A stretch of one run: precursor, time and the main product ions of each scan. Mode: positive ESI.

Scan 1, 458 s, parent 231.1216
74.047 5
77.088 5
90.977 13
149.072 6
162.999 23
167.964 8
174.105 6
174.130 28
190.099 7
191.031 9
212.131 27
213.128 23
231.126 100

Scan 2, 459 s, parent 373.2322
90.977 100
158.966 3
327.226 89
328.229 25
373.236 24

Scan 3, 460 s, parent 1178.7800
90.976 29
158.964 43
226.930 5
226.951 100
227.958 5
294.944 5
362.926 14
430.913 11
498.910 3

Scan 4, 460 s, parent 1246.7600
90.977 30
158.964 36
226.931 5
226.951 100
227.958 7
294.942 6
362.925 13
430.921 8

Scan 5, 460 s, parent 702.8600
90.976 60
158.964 63
226.951 100
227.955 4
294.937 8
362.926 11

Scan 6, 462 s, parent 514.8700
89.061 6
90.976 100
124.088 11
158.965 10
342.710 7
361.824 11
413.312 7
440.849 9
453.329 9
467.846 35
468.846 26
469.844 13
486.179 7

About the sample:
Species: Homo sapiens
Mass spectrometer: Q Exactive
Preparation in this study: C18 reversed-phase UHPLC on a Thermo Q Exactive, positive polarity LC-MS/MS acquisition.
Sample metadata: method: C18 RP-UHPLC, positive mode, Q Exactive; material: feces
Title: ONR HumanStudy
Repository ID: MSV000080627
